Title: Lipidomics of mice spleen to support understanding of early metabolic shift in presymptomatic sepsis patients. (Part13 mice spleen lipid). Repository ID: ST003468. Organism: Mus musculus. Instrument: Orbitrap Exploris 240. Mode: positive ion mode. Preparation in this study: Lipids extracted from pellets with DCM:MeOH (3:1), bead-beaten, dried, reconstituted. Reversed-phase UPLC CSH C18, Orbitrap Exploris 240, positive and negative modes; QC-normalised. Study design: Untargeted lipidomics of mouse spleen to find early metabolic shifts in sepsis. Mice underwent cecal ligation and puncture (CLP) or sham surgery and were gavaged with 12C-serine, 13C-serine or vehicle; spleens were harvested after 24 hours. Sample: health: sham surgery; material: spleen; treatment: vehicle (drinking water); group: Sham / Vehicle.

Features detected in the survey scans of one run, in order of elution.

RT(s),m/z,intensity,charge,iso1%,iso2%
838,610.184,4.6e5,-,-,-
839,828.650,2.6e6,1,45,22
839,818.225,2.6e6,-,-,-
839,819.226,2.2e6,1,78,41
839,982.296,1.2e6,1,76,70
839,833.605,1.1e6,1,65,-
839,964.251,1.1e6,-,-,-
839,564.645,8.8e5,-,-,-
839,1280.227,8.8e5,1,67,-
839,937.306,8.3e5,1,87,-
839,1242.170,7.9e5,-,-,-
839,1286.272,7.9e5,1,103,-
839,999.289,7.3e5,-,-,-
839,1284.276,5.8e5,-,-,-
839,1279.223,5.7e5,-,-,-
839,884.714,5.5e5,-,-,-
839,1390.192,1.8e6,-,-,-
839,1442.257,1.5e6,1,115,-
839,1113.340,1.4e6,1,109,82
839,1112.339,1.2e6,-,-,-
839,1309.302,6.0e5,1,63,-
840,1323.324,1.2e6,1,113,88
840,1312.297,2.8e5,-,-,-
840,744.243,2.6e5,-,-,-
840,426.342,2.4e5,-,-,-
841,808.623,7.0e5,1,61,-
841,967.318,4.8e5,1,68,-
841,966.316,4.2e5,-,-,-
841,1159.365,2.9e5,-,-,-
841,368.425,2.3e5,-,-,-
841,1140.734,1.6e6,1,73,38
841,776.653,1.3e6,1,47,-
841,1067.645,6.3e5,1,77,-
841,803.671,5.6e5,-,-,-
841,1217.236,3.2e5,-,-,-
841,620.576,3.1e5,-,-,-
841,880.679,3.0e5,-,-,-
841,1084.670,2.8e5,-,-,-
841,1393.188,2.4e5,-,-,-
842,1218.256,2.1e6,1,114,-
842,685.436,1.2e6,1,47,-
842,1102.318,1.2e6,1,86,95
842,1118.333,9.4e5,1,55,33
842,1080.238,8.4e5,1,102,55
842,1096.218,7.4e5,1,100,61
842,1198.140,7.3e5,1,103,78
842,1079.238,6.1e5,-,-,-
842,1203.224,6.1e5,-,-,-
842,1197.140,5.8e5,-,-,-
842,1202.226,4.5e5,-,-,-
842,1264.366,3.1e5,-,-,-
842,1136.346,2.7e5,-,-,-
842,1041.253,2.6e5,-,-,-
843,593.598,1.1e6,1,40,-
843,1095.216,6.4e5,-,-,-
843,1159.183,4.5e5,1,98,100
843,1163.185,3.1e5,-,-,-
843,812.697,2.6e5,-,-,-
843,781.583,2.3e5,-,-,-
843,666.687,9.4e5,1,53,-
843,615.580,2.5e5,-,-,-
843,668.621,2.1e5,-,-,-
844,967.226,8.0e5,1,87,51
844,966.226,7.6e5,-,-,-
845,878.699,7.4e5,1,56,-
845,677.548,4.6e5,1,53,-
845,828.685,4.3e5,1,60,-
845,1282.377,3.2e5,-,-,-
845,693.522,2.3e5,-,-,-
845,672.594,4.3e5,1,55,-
845,666.640,3.2e5,1,46,-
845,1140.215,2.9e5,-,-,-
845,459.383,2.4e5,-,-,-
845,760.665,2.2e5,-,-,-
846,884.712,8.9e5,1,66,28
846,833.605,7.3e5,1,56,28
846,653.549,6.9e5,1,49,-
846,793.613,6.6e5,1,54,-
846,648.592,6.4e5,1,42,-
846,852.685,5.6e5,1,58,-
846,631.565,4.2e5,-,-,-
846,810.639,3.6e5,-,-,-
846,669.522,3.5e5,-,-,-
846,1155.183,2.2e5,-,-,-
847,1144.273,2.3e6,1,98,94
847,1158.288,1.7e6,1,92,93
847,634.614,1.1e6,1,46,-
847,656.596,7.7e5,1,33,-
847,648.629,6.2e5,1,56,-
847,1138.172,5.8e5,-,-,-
847,1251.226,5.6e5,1,125,88
847,811.624,5.1e5,1,47,-
847,1137.172,4.5e5,-,-,-
847,1143.265,4.4e5,-,-,-
847,1141.214,4.2e5,-,-,-
847,616.604,3.8e5,-,-,-
847,670.611,3.6e5,-,-,-
847,1156.186,3.1e5,1,90,50
847,1142.262,2.9e5,-,-,-
847,1157.270,2.7e5,-,-,-
